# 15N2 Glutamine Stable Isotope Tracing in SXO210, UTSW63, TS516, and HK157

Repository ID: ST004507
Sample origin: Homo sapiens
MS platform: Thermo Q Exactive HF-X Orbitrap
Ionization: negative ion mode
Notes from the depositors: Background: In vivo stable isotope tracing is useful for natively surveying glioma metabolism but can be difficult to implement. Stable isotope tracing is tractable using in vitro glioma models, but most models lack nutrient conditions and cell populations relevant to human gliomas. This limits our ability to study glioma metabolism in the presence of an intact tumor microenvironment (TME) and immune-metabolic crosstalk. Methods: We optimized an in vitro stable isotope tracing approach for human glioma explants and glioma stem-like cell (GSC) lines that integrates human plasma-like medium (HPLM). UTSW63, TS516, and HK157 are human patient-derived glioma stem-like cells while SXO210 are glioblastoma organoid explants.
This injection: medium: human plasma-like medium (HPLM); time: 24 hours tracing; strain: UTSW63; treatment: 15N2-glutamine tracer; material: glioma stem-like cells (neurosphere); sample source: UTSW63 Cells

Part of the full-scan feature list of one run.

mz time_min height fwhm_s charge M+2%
211.971 8.36 8.2e4 6 - -
191.986 8.36 7.7e4 5 - -
331.013 8.36 7.3e4 5 - -
236.004 8.36 7.3e4 6 - -
309.031 8.36 6.4e4 5 - -
305.995 8.36 5.7e4 8 - -
379.082 8.36 5.6e4 10 - -
157.006 8.36 5.5e4 6 - -
451.040 8.36 5.3e4 8 - -
267.963 8.36 5.2e4 6 - -
174.992 8.36 4.9e4 17 - -
430.020 8.36 4.9e4 10 - -
168.985 8.36 4.8e4 20 - -
241.011 8.36 4.3e4 7 - -
130.957 8.36 4.1e4 21 - -
215.032 8.38 6.9e5 9 - -
217.007 8.38 2.0e5 8 - -
169.986 8.38 1.7e5 7 - -
227.945 8.38 7.3e4 6 - -
431.052 8.38 6.6e4 7 - -
118.969 8.38 6.0e4 26 - -
218.004 8.38 4.9e4 6 - -
222.134 8.38 4.8e4 15 - -
192.989 8.38 4.3e4 12 - -
101.024 8.40 3.8e5 60 - -
187.097 8.40 5.6e4 14 - -
312.908 8.40 4.5e4 10 - -
269.212 8.40 3.8e4 10 - -
164.011 8.42 6.1e5 6 2 -
124.007 8.42 4.8e5 5 - -
235.953 8.42 2.0e5 17 - -
92.928 8.42 1.4e5 8 - -
277.095 8.42 1.4e5 8 - -
147.056 8.42 1.0e5 10 - -
229.083 8.42 8.1e4 12 - -
276.931 8.42 8.0e4 14 - -
167.022 8.42 7.3e4 15 - -
119.947 8.42 7.3e4 7 - -
274.104 8.42 5.8e4 6 - -
314.054 8.42 5.3e4 8 - -
380.905 8.42 5.0e4 10 - -
185.082 8.42 4.7e4 13 - -
178.016 8.42 4.4e4 21 - -
246.057 8.42 3.8e4 14 - -
276.098 8.44 4.3e5 9 1 -
351.012 8.44 3.7e5 10 1 -
140.011 8.44 3.2e5 5 1 -
258.921 8.44 2.6e5 15 - -
116.972 8.44 2.1e5 12 - -
366.986 8.44 1.9e5 9 - -
128.010 8.44 1.8e5 23 - -
336.898 8.44 1.3e5 15 - -
198.954 8.44 1.0e5 19 - -
340.924 8.44 1.0e5 13 - -
406.902 8.44 8.9e4 13 - -
298.080 8.44 7.9e4 8 - -
204.970 8.44 6.5e4 12 - -
448.989 8.44 6.1e4 8 - -
116.959 8.44 6.0e4 28 - -
259.920 8.44 5.9e4 10 - -
154.947 8.46 4.7e5 13 - -
72.993 8.46 2.9e5 47 - -
166.054 8.46 2.6e5 32 - -
173.957 8.46 2.5e5 9 1 -
218.067 8.46 2.1e5 8 - -
181.009 8.46 1.6e5 19 - -
286.912 8.46 1.5e5 12 - -
134.046 8.46 1.4e5 24 - -
313.052 8.46 1.4e5 12 - -
232.979 8.46 1.3e5 12 - -
174.954 8.46 1.2e5 12 - -
220.944 8.46 1.1e5 13 - -
132.923 8.46 7.8e4 22 - -
344.005 8.46 7.7e4 8 - -
433.015 8.46 6.9e4 9 - -
280.103 8.46 5.4e4 7 - -
236.918 8.46 5.2e4 9 - -
204.913 8.46 4.9e4 13 - -
185.056 8.46 4.6e4 12 - -
196.983 8.46 4.5e4 8 - -
223.019 8.46 4.3e4 19 - -
94.963 8.46 4.0e4 24 - -
210.931 8.48 4.4e5 10 - -
232.924 8.48 3.2e5 9 - -
154.062 8.48 2.5e5 28 - -
346.993 8.48 1.6e5 13 - -
215.067 8.48 1.5e5 10 - -
209.934 8.48 9.7e4 20 - -
262.955 8.48 9.6e4 9 - -
257.924 8.48 8.7e4 16 - -
288.909 8.48 8.4e4 8 - -
220.887 8.48 7.9e4 10 - -
233.924 8.48 6.3e4 7 - -
313.931 8.48 5.6e4 12 - -
280.957 8.48 5.6e4 10 - -
137.981 8.48 4.6e4 12 - -
96.960 8.48 4.3e4 12 - -
272.883 8.48 4.3e4 24 - -
168.949 8.48 4.2e4 19 - -
303.003 8.48 4.0e4 10 - -
